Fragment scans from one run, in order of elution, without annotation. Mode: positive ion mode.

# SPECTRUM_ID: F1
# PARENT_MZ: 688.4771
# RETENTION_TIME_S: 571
m/z (Th)	int
87.0482	289
89.0641	177
99.0850	333
108.0893	167
115.0798	269
117.0940	558
133.0886	239
157.1261	247
175.1352	394
177.1140	169
233.1779	247
313.1973	143
377.2164	144
389.2496	191
410.2560	138
435.2578	161
437.2379	155
505.3254	144
634.4172	140
681.4448	156
684.7120	161
684.9662	795
685.2156	999
685.4599	792
685.7147	707
685.7686	166
685.9655	327
686.1071	180

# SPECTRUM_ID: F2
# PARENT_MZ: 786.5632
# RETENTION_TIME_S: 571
m/z (Th)	int
87.0479	198
99.0849	272
115.0791	254
117.0941	999
133.0893	226
157.1246	363
175.1343	660
186.1281	330
215.1457	185
233.1757	360
331.2134	188
389.2527	509
447.2948	541
505.3352	600
511.3340	195
563.3764	412
621.4144	457
622.4242	258
679.4618	324
727.4780	240
732.1545	340
732.4861	466
732.8204	218
737.5015	431
766.8426	190

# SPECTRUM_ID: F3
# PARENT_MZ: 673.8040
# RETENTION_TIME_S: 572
m/z (Th)	int
87.0480	264
89.0642	220
99.0837	386
115.0788	319
117.0944	654
133.0881	322
137.1116	202
157.1238	324
175.1356	474
233.1762	231
333.1884	198
363.1981	197
388.2447	187
405.2477	189
447.2954	286
449.2724	201
463.2846	251
487.3231	209
623.3954	229
651.4256	202
670.4592	224
670.7136	257
670.7584	270
670.9522	405
671.1035	268
671.4388	261
671.9343	639
672.1842	999

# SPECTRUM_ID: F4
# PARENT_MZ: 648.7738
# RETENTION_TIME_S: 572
m/z (Th)	int
87.0482	545
99.0837	566
108.0872	217
115.0789	459
117.0941	999
133.0892	382
157.1252	663
175.1363	856
233.1771	364
331.2153	305
371.2407	240
389.2537	607
395.2361	217
409.2749	350
439.2812	256
447.2918	758
505.3332	691
563.3768	425
621.4165	320
625.0867	418
625.4278	264
629.4277	220
629.7564	400

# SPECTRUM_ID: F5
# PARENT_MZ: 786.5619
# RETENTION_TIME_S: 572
m/z (Th)	int
87.0479	264
99.0834	269
115.0786	299
117.0939	999
157.1079	374
157.1254	468
175.1356	775
186.1259	480
233.1752	422
313.1977	250
389.2519	724
447.2925	893
505.3356	906
563.3785	733
621.4211	512
679.4632	516
680.4628	258
732.1536	264
732.4898	312
737.5053	519
766.1779	296
766.5133	281
766.8432	251

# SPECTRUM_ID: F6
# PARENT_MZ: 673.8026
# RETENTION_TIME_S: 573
m/z (Th)	int
87.0477	596
99.0837	332
108.0892	342
115.0767	290
117.0945	999
133.0884	706
157.1248	428
175.1339	384
177.1152	402
233.1765	389
313.2013	268
389.2504	337
393.2151	262
405.2442	371
417.2717	302
447.2922	437
449.2735	296
451.2567	343
521.3325	310
619.4058	303
651.4252	263
653.4149	336
670.6964	383
670.7603	340
670.9548	391
671.4360	380
671.9329	807
672.1886	920

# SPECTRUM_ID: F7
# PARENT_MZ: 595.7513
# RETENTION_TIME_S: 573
m/z (Th)	int
87.0472	501
99.0840	448
108.0893	922
115.0782	588
117.0950	999
133.0910	322
142.9411	434
157.1261	464
175.1340	721
233.1761	440
291.2188	292
310.3147	355
331.2112	310
333.1887	531
347.2039	385
375.2384	324
389.2528	889
390.2553	344
391.2347	762
446.2846	350
447.2964	806
448.2983	265
449.2732	653
505.3370	943
507.3197	397
563.3775	596
565.3528	570
579.3719	302

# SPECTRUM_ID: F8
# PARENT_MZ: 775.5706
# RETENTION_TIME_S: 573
m/z (Th)	int
87.0487	195
99.0838	292
115.0781	233
117.0945	999
157.1091	297
157.1259	497
175.1362	669
186.1265	315
233.1767	416
313.2009	358
331.2101	298
371.2435	195
389.2518	911
390.2558	201
447.2938	963
448.2984	242
505.3358	875
506.3374	292
563.3756	763
564.3828	257
621.4194	728
622.4233	255
679.4630	569
680.4636	222
717.4772	209
717.8129	295
737.5020	516
738.5078	214

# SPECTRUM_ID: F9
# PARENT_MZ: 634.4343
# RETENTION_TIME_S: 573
m/z (Th)	int
81.0334	172
87.0490	243
99.0839	321
108.0904	370
115.0789	348
117.0941	999
133.0891	172
157.1222	171
175.1364	552
313.2021	194
319.1864	181
331.2133	181
371.2408	179
380.2454	182
389.2512	490
429.2833	181
447.2945	446
467.3088	198
496.3340	169
503.3110	175
505.3379	331
525.3535	190
563.3746	318
610.7453	217
614.7488	181
621.4053	222

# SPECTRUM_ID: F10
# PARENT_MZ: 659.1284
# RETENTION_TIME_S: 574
m/z (Th)	int
87.0480	635
89.0625	588
99.0848	605
108.0902	394
115.0785	772
117.0955	995
133.0885	646
157.1259	782
175.1348	999
233.1766	467
313.2004	367
363.2008	306
389.2503	304
407.2277	320
419.2569	297
421.2421	374
435.2599	302
447.2915	457
449.2746	298
505.3355	367
563.3817	304
621.4169	298
623.3973	355
656.0830	324
656.4225	389

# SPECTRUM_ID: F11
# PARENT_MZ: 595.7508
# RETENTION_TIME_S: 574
m/z (Th)	int
87.0456	527
99.0844	407
115.0794	679
117.0929	937
137.1106	264
142.9420	505
175.1363	750
186.1289	312
313.2007	358
331.2127	370
333.1871	284
351.2283	362
371.2363	336
373.2228	297
389.2544	999
391.2339	438
446.2884	384
447.2917	863
475.3148	388
487.3233	280
503.3178	286
505.3349	724
506.3470	290
521.3368	264
545.3709	284
563.3794	614
564.3802	301
593.3835	384

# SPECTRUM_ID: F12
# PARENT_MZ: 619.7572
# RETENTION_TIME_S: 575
m/z (Th)	int
87.0488	350
99.0843	292
103.0425	392
108.0902	384
115.0792	369
117.0953	879
133.0899	407
157.1228	407
175.1357	771
177.1187	294
233.1765	439
313.1989	232
331.2107	310
377.2220	258
389.2537	663
447.2935	703
475.9965	250
477.9863	527
482.3018	255
505.3328	545
540.0061	999
541.0093	253
558.0172	297
563.3796	354
595.7378	238
600.0686	255
617.4016	237
617.4335	260

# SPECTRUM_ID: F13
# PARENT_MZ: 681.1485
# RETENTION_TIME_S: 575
m/z (Th)	int
87.0483	400
99.0851	572
117.0937	999
133.0905	380
157.1232	329
175.1358	711
233.1771	387
371.2430	286
382.2314	284
389.2529	717
393.2100	450
411.2521	416
440.2708	363
447.2911	765
469.2879	388
498.3098	341
505.3345	683
527.3333	294
563.3755	276
621.4155	300
658.7693	555
659.1096	780
659.4393	464
677.7574	502
678.1072	711
678.4396	826
678.7745	641
679.4564	703

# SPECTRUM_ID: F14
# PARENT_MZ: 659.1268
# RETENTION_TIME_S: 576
m/z (Th)	int
87.0480	503
89.0631	247
108.0894	336
115.0787	411
117.0942	999
133.0894	434
157.1090	308
157.1237	288
175.1352	695
233.1798	466
349.1838	297
389.2511	333
407.2269	275
439.2784	204
447.2958	457
465.2657	253
505.3332	419
523.3107	269
563.3740	292
595.3607	243
621.4171	226
639.3953	303
653.4098	281

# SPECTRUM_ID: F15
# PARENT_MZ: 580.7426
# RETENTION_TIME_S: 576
m/z (Th)	int
87.0482	336
99.0836	520
108.0899	273
115.0780	607
117.0942	930
157.1249	431
175.1342	999
186.1243	250
233.1778	395
313.2018	342
329.1959	214
331.2073	329
347.2078	387
371.2467	295
389.2512	683
405.2448	520
419.2629	262
447.2950	943
448.2932	267
463.2899	247
477.3091	224
488.3283	224
491.3171	285
503.3165	278
505.3374	548
535.3423	232
563.3785	364

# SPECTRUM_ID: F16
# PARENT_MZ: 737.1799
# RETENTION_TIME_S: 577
m/z (Th)	int
87.0473	510
89.0642	325
99.0839	390
108.0894	264
115.0776	374
117.0950	999
133.0888	621
157.1234	429
175.1356	785
177.1151	280
233.1767	390
389.2523	232
409.2648	236
419.2646	267
438.2873	384
439.2804	265
447.2875	285
505.3290	250
563.3777	278
682.7778	288
683.1191	477
683.4468	432
688.1196	224
695.9614	241
696.4647	339
734.1370	321
734.4717	321
735.4904	302

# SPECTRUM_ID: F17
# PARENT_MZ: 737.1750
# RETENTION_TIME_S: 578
m/z (Th)	int
87.0466	474
99.0836	638
108.0890	355
115.0788	475
117.0942	999
133.0892	433
157.1242	323
175.1355	867
177.1137	437
233.1763	416
234.1799	284
389.2470	384
409.2724	320
438.2879	318
447.2864	351
467.3138	432
496.3327	328
497.3217	341
505.3311	383
579.3724	286
682.7822	461
683.1130	541
683.4432	455
683.7825	377
695.9664	543
733.4799	324
734.1321	409
735.4918	594

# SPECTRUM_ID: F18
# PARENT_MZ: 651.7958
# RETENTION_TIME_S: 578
m/z (Th)	int
117.0946	621
133.0885	444
157.1246	220
175.1353	305
305.1606	230
313.1979	254
363.2007	353
380.2496	262
389.2529	589
396.2430	275
425.2601	247
447.2950	525
454.2920	248
505.3382	331
541.3457	254
563.3771	298
595.3700	252
621.4188	278
648.4353	818
648.6888	999
648.7559	549
648.9391	912
649.0919	715
649.1884	511
649.4302	607
649.7581	310
649.9232	284
650.1682	305

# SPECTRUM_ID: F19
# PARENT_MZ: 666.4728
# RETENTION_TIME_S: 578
m/z (Th)	int
99.0838	327
115.0789	294
117.0937	924
133.0904	315
157.1239	347
175.1360	445
186.1269	240
233.1754	270
313.1994	265
331.2039	243
349.1874	353
389.2509	606
407.2285	262
418.2537	261
447.2876	791
448.2959	245
476.2967	239
505.3289	523
534.3410	363
563.3684	447
621.4175	558
644.0972	626
644.4327	913
644.7640	557
662.9553	408
663.4352	999
663.7693	521
664.1034	576

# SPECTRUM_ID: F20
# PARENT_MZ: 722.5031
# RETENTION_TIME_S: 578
m/z (Th)	int
87.0483	514
89.0626	372
99.0846	447
115.0790	501
117.0944	999
133.0882	643
157.1262	325
175.1362	635
177.1143	323
233.1790	255
305.1573	297
377.2173	288
447.2883	310
505.3321	258
658.7825	265
668.1044	552
668.4398	519
668.7786	409
707.2231	271
707.8074	334
711.4442	291
719.4572	573
719.7122	355
719.7875	283
719.9638	327
720.1297	395
720.4706	331
721.0018	276

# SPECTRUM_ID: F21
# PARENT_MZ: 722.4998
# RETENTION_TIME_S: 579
m/z (Th)	int
87.0474	441
89.0637	469
99.0849	280
115.0776	386
117.0939	999
133.0893	638
157.1242	590
175.1342	798
177.1147	566
233.1751	517
410.2580	256
463.2934	304
505.3419	302
519.3267	258
623.3987	285
667.4534	309
667.7849	370
668.1173	686
668.4412	732
668.7723	308
685.2076	257
709.4692	254
719.4645	396
719.7958	429
720.4700	295
720.9867	342

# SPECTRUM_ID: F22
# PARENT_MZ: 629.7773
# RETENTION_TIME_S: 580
m/z (Th)	int
87.0480	284
89.0629	163
99.0838	321
108.0895	287
115.0775	206
117.0936	489
133.0895	151
137.1111	186
157.1239	239
175.1356	359
186.1265	186
377.2159	147
389.2522	292
391.2294	156
429.2855	161
435.2585	213
447.2924	407
493.3015	330
505.3353	249
563.3763	161
609.3826	159
621.4172	187
626.4199	373
626.6719	400
626.9240	347
627.1738	218
627.9069	796
628.1610	999

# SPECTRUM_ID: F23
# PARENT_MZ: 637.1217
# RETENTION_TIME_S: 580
m/z (Th)	int
89.0645	319
115.0793	317
117.0938	835
133.0891	359
157.1256	293
175.1366	575
313.1989	433
319.1726	323
375.2333	304
377.2150	408
380.2498	417
389.2495	521
403.2519	461
409.2710	446
432.2722	494
438.2923	337
447.2944	999
461.2932	487
467.3092	314
490.3184	381
505.3327	440
519.3339	342
563.3774	297
634.0817	822
634.4150	935
634.7516	651
635.0825	396
635.4149	340

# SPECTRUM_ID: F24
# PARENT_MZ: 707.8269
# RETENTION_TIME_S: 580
m/z (Th)	int
81.0354	308
87.0480	520
89.0625	524
99.0839	616
108.0883	579
117.0943	999
133.0883	727
157.1254	487
175.1351	922
177.1162	548
233.1783	553
403.2474	413
405.2475	377
435.2621	313
446.2812	342
447.2885	372
477.3040	325
490.3090	393
593.3926	334
653.4272	579
653.7657	308
659.1107	447
695.4548	437
704.7831	355
705.1240	646
705.4648	477
705.7809	343
706.1363	334

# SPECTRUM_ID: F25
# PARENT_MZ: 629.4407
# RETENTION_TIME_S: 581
m/z (Th)	int
87.0488	281
99.0837	329
108.0898	410
115.0782	358
117.0947	999
133.0893	335
157.1246	451
175.1346	762
233.1756	316
313.2009	379
319.1739	273
377.2134	417
389.2529	528
409.7741	256
435.2587	356
447.2933	722
467.3115	257
493.2980	273
505.3336	575
551.3423	281
563.3788	372
621.4230	249
626.4231	737
626.6792	633
626.9256	401
627.1796	302
627.4274	279
627.9106	889

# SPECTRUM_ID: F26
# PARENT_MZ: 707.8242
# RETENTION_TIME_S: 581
m/z (Th)	int
87.0488	648
89.0640	413
99.0840	356
108.0898	304
115.0791	578
117.0939	999
133.0891	834
157.1258	492
175.1354	854
177.1156	366
233.1754	317
389.2505	263
419.2664	298
447.2900	394
449.2744	307
461.2855	272
468.3037	293
512.3228	272
609.3785	261
623.4003	376
653.4256	626
653.7593	449
692.7916	323
705.4692	473

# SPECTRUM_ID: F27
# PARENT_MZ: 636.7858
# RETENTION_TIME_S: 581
m/z (Th)	int
99.0841	331
115.0798	333
117.0945	813
133.0896	324
157.1271	302
175.1341	609
233.1787	299
313.2009	427
319.1771	367
374.2293	424
377.2178	278
380.2495	357
389.2518	627
403.2526	339
409.2697	308
432.2726	363
435.2567	264
447.2925	999
461.2951	506
467.3104	267
490.3134	317
505.3340	541
563.3761	294
621.4196	276
634.0850	589
634.4209	631
634.7521	462
635.0903	323

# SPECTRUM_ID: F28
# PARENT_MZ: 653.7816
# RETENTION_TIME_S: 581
m/z (Th)	int
99.0842	413
115.0797	325
117.0937	729
133.0892	435
157.1255	285
173.1021	285
175.1378	673
186.1250	424
233.1758	418
244.1693	292
313.2003	396
331.2080	395
363.1988	362
371.2420	334
389.2530	915
396.2451	348
421.2432	332
425.2630	616
447.2920	866
483.3051	529
505.3365	647
512.3248	370
563.3771	736
621.4172	466
629.4227	764
629.7571	999
650.1627	300
650.4131	287

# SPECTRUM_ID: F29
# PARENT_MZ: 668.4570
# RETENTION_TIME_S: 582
m/z (Th)	int
87.0493	332
89.0639	552
99.0848	495
108.0886	358
117.0939	999
132.1049	502
133.0896	446
157.1229	354
175.1366	897
233.1775	432
389.2542	494
409.2735	325
410.2581	290
438.2896	328
447.2853	689
503.3221	286
505.3365	429
563.3699	447
614.7418	356
615.0813	275
621.4168	441
644.0958	912
644.4334	930
644.7673	698
664.9399	381
665.1844	293
666.2105	475
666.4573	381

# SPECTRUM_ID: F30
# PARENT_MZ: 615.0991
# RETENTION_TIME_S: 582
m/z (Th)	int
87.0484	615
99.0840	501
108.0887	617
115.0782	508
117.0942	999
133.0880	274
137.1103	357
157.1256	694
166.1290	290
175.1340	626
233.1775	349
255.1594	292
275.1442	239
331.2058	303
389.2517	846
391.2344	419
447.2951	789
448.2967	226
449.2704	431
505.3334	564
507.3203	283
563.3782	437
565.3597	297

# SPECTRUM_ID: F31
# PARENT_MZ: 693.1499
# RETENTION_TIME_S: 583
m/z (Th)	int
87.0481	460
89.0642	375
99.0845	326
108.0893	441
115.0793	618
117.0945	999
133.0885	590
151.0899	317
157.1249	356
175.1363	690
177.1152	322
233.1773	489
381.2325	346
389.2515	471
405.2430	317
447.2893	322
449.2697	438
453.2813	348
505.3331	348
593.3877	434
638.7519	454
681.4385	313
690.1219	338
690.4575	782
690.7816	380
690.9744	352
691.4319	340
691.4706	524

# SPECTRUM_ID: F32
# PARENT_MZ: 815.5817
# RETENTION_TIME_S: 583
m/z (Th)	int
99.0846	171
108.0891	199
115.0788	179
117.0938	610
157.1264	265
175.1347	510
186.1261	288
215.1494	157
233.1769	335
389.2535	322
447.2933	549
505.3356	528
506.3369	176
563.3773	466
564.3892	149
621.4188	445
679.4592	262
737.5054	256
738.5034	158
756.5011	166
764.1928	441
764.5282	525
764.8705	244
795.5476	290
812.8897	698
813.2267	999
813.5576	791
813.8923	422

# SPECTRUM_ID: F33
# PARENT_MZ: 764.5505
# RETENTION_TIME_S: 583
m/z (Th)	int
87.0475	129
99.0837	111
108.0894	121
115.0781	132
117.0941	327
175.1362	303
233.1772	129
389.2505	117
409.2679	146
438.2865	163
447.2939	154
467.3074	211
467.8123	134
496.3284	163
505.3332	132
525.3530	107
563.3771	171
621.4194	153
707.4709	836
707.8038	999
708.1414	495
708.4749	232
737.4952	166
760.8273	190
761.1631	519
761.4950	361
761.8314	182
762.1677	131

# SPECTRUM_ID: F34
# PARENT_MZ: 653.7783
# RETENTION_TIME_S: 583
m/z (Th)	int
87.0482	360
99.0853	229
115.0777	226
117.0947	999
157.1053	312
157.1255	374
175.1360	650
233.1756	296
313.2007	276
331.2054	221
363.2018	194
371.2394	220
389.2516	578
396.2405	227
409.2661	234
447.2917	487
448.3043	184
475.2937	189
505.3302	362
512.3307	194
563.3732	379
621.4132	379
629.4186	617
629.7595	487
630.0931	343
634.0873	221
634.4246	196
650.4176	198

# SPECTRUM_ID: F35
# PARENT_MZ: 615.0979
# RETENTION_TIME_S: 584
m/z (Th)	int
87.0474	557
99.0830	400
108.0898	361
115.0776	333
117.0940	861
133.0908	288
157.1253	574
175.1351	754
233.1766	326
313.2020	370
331.2106	255
371.2416	270
389.2517	741
405.2447	237
417.2720	300
433.2724	234
446.2855	251
447.2953	999
449.2748	313
463.2934	257
505.3380	675
547.3490	246
563.3761	625
565.3535	286

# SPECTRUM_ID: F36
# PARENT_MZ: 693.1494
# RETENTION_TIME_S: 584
m/z (Th)	int
87.0475	549
99.0834	560
115.0781	408
117.0942	999
133.0893	610
157.1248	499
175.1364	801
177.1165	331
233.1794	271
371.2448	286
389.2485	467
393.2090	289
447.2874	467
451.2477	362
505.3288	329
563.3818	327
621.4138	363
625.3804	365
639.0823	348
639.4229	267
678.1220	301
679.4580	303
683.4209	372
690.4593	298
690.9670	319
691.4757	467

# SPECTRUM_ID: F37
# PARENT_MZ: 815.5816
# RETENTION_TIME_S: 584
m/z (Th)	int
99.0843	143
108.0895	143
115.0785	167
117.0943	550
157.1245	246
175.1353	429
186.1259	368
215.1469	149
233.1764	334
313.2025	152
389.2519	389
447.2958	418
505.3348	336
563.3773	440
621.4187	329
622.4196	150
679.4605	341
737.5010	297
756.1760	212
756.5003	259
764.1946	311
764.5294	397
764.8640	285
795.5417	170
812.8943	793
813.2259	999
813.5590	699
813.8919	413

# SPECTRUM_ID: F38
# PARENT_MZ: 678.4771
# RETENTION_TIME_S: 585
m/z (Th)	int
87.0484	216
89.0632	235
99.0847	273
108.0897	285
115.0786	308
117.0937	727
133.0896	501
157.1255	404
175.1350	323
177.1137	204
233.1769	383
361.2203	189
381.2330	200
389.2533	264
446.2854	244
447.2937	240
449.2763	210
505.3318	224
581.3566	207
651.4249	202
674.7060	252
674.9612	334
675.4399	726
675.6883	999
675.9407	852
676.1019	235
676.1891	727
676.4422	417

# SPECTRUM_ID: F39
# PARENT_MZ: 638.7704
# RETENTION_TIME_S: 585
m/z (Th)	int
87.0480	282
99.0842	378
103.0406	264
115.0777	522
117.0947	787
157.1253	410
175.1347	568
313.2018	341
331.2100	285
371.2394	288
389.2526	544
409.2708	330
432.2712	446
435.2607	378
438.2903	296
445.2852	262
447.2944	602
461.2926	351
467.3091	276
490.3132	427
505.3349	501
563.3792	341
614.7424	521
615.0822	613
621.4197	445
635.4078	267
636.9421	688
637.1868	999

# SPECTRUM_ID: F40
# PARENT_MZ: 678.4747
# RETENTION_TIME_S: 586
m/z (Th)	int
87.0475	435
89.0642	253
99.0841	592
108.0883	370
115.0792	628
117.0936	863
133.0890	585
157.1260	447
175.1360	658
233.1786	367
389.2532	301
405.2557	244
419.2650	236
438.2861	249
447.2963	419
475.3049	287
505.3329	235
523.3123	275
563.3753	296
581.3505	334
621.4172	241
674.9577	394
675.4401	927
675.6915	999
675.7624	270
675.9423	953
676.1874	551
676.4482	397

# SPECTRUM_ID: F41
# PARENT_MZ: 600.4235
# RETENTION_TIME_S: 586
m/z (Th)	int
87.0478	818
99.0840	559
108.0896	772
115.0791	321
117.0938	999
137.1072	337
157.1235	520
175.1359	749
233.1766	329
289.1637	221
313.1990	355
331.2119	364
347.2072	253
361.2220	376
371.2433	367
389.2530	866
405.2472	330
406.2542	227
447.2957	887
453.2907	295
463.2919	559
503.3203	290
505.3305	906
506.3340	231
521.3316	247
563.3757	639
564.3842	267
593.3830	318

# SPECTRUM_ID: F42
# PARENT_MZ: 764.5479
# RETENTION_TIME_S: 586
m/z (Th)	int
108.0897	267
115.0792	267
117.0949	414
133.0889	183
157.1246	260
175.1361	285
233.1756	208
380.2477	179
389.2505	261
409.2663	214
438.2889	292
438.7915	160
447.2932	228
467.3116	293
496.3346	252
505.3336	188
525.3534	260
554.3760	207
563.3759	166
679.4584	211
707.4697	959
707.8069	999
708.1396	661
708.4775	235
737.5041	300
760.8259	210
761.1641	293
761.5003	289

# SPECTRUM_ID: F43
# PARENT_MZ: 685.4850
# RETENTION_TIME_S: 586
m/z (Th)	int
99.0837	607
115.0781	415
117.0945	804
133.0887	698
175.1355	659
233.1766	414
313.2016	368
349.1840	403
389.2496	662
418.2538	536
419.2641	318
447.2862	850
447.7785	320
476.2979	428
505.3280	763
563.3642	485
621.4182	515
629.4232	395
629.7614	467
639.3955	318
663.4421	674
663.7816	483
664.1152	332
679.4594	373
682.7803	734
683.1171	999
683.4450	695
683.7783	377

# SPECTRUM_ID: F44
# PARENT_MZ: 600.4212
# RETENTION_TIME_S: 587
m/z (Th)	int
81.0363	281
87.0465	486
99.0854	228
108.0894	441
115.0796	281
117.0947	999
157.1241	351
175.1359	630
186.1267	257
233.1770	278
331.2111	295
347.2044	245
389.2549	581
405.2444	472
429.2797	242
447.2935	682
477.3017	274
482.3141	238
505.3326	829
521.3308	228
535.3472	335
563.3796	462
564.3755	248

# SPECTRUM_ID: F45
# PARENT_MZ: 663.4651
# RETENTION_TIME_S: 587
m/z (Th)	int
81.0347	303
87.0480	368
99.0843	309
108.0880	396
115.0786	450
117.0946	999
133.0888	322
157.1257	444
175.1361	503
233.1768	356
291.2216	195
361.2216	199
371.2420	192
377.2187	218
389.2503	247
403.2498	197
405.2464	211
419.2605	249
429.2824	197
447.2895	278
449.2690	211
479.2833	276
493.2998	254
505.3306	331
537.3282	226
595.3687	311
661.4349	213

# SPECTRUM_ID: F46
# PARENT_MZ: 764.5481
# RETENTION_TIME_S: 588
m/z (Th)	int
87.0480	256
99.0841	261
115.0780	307
117.0956	596
157.1242	356
175.1351	538
233.1759	325
389.2502	355
409.2662	466
438.2889	440
438.7889	262
447.2921	457
467.3091	413
496.3318	495
496.8361	247
505.3340	355
525.3546	317
563.3758	290
621.4191	294
679.4594	394
707.4701	953
707.8076	999
708.1400	572
708.4711	243
737.5009	331
741.8306	336
761.1631	244
761.4961	301

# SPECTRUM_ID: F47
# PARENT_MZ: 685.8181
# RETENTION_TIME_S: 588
m/z (Th)	int
115.0782	377
117.0940	999
133.0889	366
157.1245	403
175.1355	563
186.1279	312
233.1750	339
349.1843	529
380.2529	291
389.2513	750
407.2272	474
409.2707	384
418.2525	317
447.2881	927
448.2903	297
505.3286	769
534.3386	423
563.3717	601
621.4141	513
663.4438	916
663.7755	892
664.1146	733
664.4439	341
679.4568	571
682.7827	593
683.1124	393
683.4498	500
683.7751	292

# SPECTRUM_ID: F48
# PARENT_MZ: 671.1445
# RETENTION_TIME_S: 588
m/z (Th)	int
99.0842	479
115.0781	511
117.0942	999
133.0888	557
157.1246	519
175.1352	968
177.1173	345
186.1255	347
233.1790	591
313.2007	356
363.2010	397
371.2404	371
389.2503	688
396.2428	521
425.2617	655
438.2901	428
447.2940	816
454.2847	607
483.3041	423
505.3353	549
541.3477	469
563.3779	406
621.4140	349
668.1036	771
668.4353	782
668.7706	722
669.1047	421
669.4516	640

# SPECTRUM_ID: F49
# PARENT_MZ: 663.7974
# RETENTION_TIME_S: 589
m/z (Th)	int
87.0478	505
89.0630	267
99.0836	399
108.0899	427
115.0790	446
117.0944	999
133.0891	482
157.1238	457
175.1361	708
186.1246	249
233.1775	286
313.2029	280
331.2112	230
371.2397	227
377.2156	302
389.2527	391
421.2425	244
447.2919	559
461.2893	328
479.2818	299
491.3217	216
505.3351	425
537.3247	303
563.3780	312
595.3637	229
609.3832	236
621.4172	351
661.4432	219

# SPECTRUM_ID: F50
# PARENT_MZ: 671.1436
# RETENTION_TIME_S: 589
m/z (Th)	int
87.0478	462
89.0634	495
115.0790	590
117.0948	950
157.1250	604
175.1365	925
233.1785	595
305.1577	506
367.2216	467
371.2425	521
389.2531	955
396.2439	516
409.2697	480
421.2419	595
425.2621	622
447.2918	999
483.3052	569
505.3347	754
512.3240	587
541.3488	495
563.3778	522
621.4161	486
648.7697	534
649.0997	492
668.1036	873
668.4334	905
668.7770	634
669.1058	497

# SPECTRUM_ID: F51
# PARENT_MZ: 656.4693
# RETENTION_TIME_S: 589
m/z (Th)	int
99.0848	221
115.0790	137
117.0941	391
133.0883	238
151.0894	164
175.1351	300
233.1777	154
331.2116	166
377.2144	144
380.2427	157
389.2506	213
403.2486	142
409.2667	162
432.2754	191
438.2864	141
447.2958	268
461.2888	200
490.3160	202
505.3376	164
563.3727	156
621.4221	136
653.4276	999
653.6766	676
653.7646	480
653.9258	433
654.0944	255
654.1774	359
654.4335	355

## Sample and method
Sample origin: Mus musculus
Mass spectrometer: impact
Preparation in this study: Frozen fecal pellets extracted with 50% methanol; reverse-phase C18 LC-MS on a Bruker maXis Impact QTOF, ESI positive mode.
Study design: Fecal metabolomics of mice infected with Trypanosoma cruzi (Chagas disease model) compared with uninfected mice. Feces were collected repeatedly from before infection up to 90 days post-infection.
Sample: treatment: Trypanosoma cruzi infection (CL+Luc); material: feces; latitude and longitude as deposited: 32.84 N, 117.26 W; health: Chagas disease (infected); infection phase: post; extract: 50% methanol; time: day 10 post-infection; method: LC-MS C18 positive ESI, maXis Impact
